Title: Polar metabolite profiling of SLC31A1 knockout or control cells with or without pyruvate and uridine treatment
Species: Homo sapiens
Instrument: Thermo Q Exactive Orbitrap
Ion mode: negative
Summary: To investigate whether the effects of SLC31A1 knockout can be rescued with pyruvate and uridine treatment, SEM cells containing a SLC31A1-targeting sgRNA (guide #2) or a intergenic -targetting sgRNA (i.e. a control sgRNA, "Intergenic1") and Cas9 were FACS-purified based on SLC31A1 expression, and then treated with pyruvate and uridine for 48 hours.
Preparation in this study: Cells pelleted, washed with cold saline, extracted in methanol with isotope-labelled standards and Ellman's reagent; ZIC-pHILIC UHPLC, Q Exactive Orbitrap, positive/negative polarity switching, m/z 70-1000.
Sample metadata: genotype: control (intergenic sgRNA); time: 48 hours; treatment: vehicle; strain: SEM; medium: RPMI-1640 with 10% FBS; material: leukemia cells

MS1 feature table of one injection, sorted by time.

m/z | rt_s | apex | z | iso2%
112.988 | 502 | 5.4e5 | - | -
157.123 | 502 | 2.4e5 | - | -
201.982 | 502 | 2.2e5 | - | -
166.054 | 502 | 1.8e5 | - | -
351.075 | 502 | 1.7e5 | - | -
111.020 | 502 | 1.1e5 | - | -
366.972 | 502 | 1.1e5 | - | -
115.040 | 502 | 1.0e5 | - | -
199.171 | 502 | 9.8e4 | - | -
280.983 | 502 | 7.5e4 | - | -
292.087 | 502 | 7.4e4 | - | -
371.020 | 503 | 6.5e5 | - | -
155.001 | 504 | 1.0e6 | - | -
178.992 | 504 | 2.8e5 | - | -
165.096 | 504 | 2.3e5 | - | -
179.020 | 504 | 2.2e5 | - | -
308.099 | 504 | 2.2e5 | 1 | -
226.018 | 504 | 1.9e5 | - | -
148.033 | 504 | 1.8e5 | - | -
293.069 | 504 | 1.7e5 | - | -
238.979 | 504 | 1.3e5 | - | -
441.106 | 504 | 1.0e5 | - | -
227.202 | 504 | 9.4e4 | - | -
359.063 | 504 | 8.8e4 | - | -
421.080 | 504 | 8.5e4 | - | -
393.068 | 504 | 8.3e4 | - | -
461.115 | 504 | 7.3e4 | - | -
233.155 | 504 | 7.0e4 | - | -
135.037 | 505 | 4.8e5 | - | -
106.996 | 505 | 4.5e5 | - | -
231.062 | 505 | 2.7e5 | - | -
212.003 | 505 | 2.5e5 | - | -
116.983 | 505 | 1.8e5 | - | -
219.176 | 505 | 1.8e5 | - | -
221.067 | 505 | 1.6e5 | - | -
364.069 | 505 | 1.3e5 | - | -
372.023 | 505 | 1.1e5 | - | -
123.056 | 505 | 1.0e5 | - | -
286.057 | 505 | 7.3e4 | - | -
203.020 | 507 | 1.6e6 | 1 | -
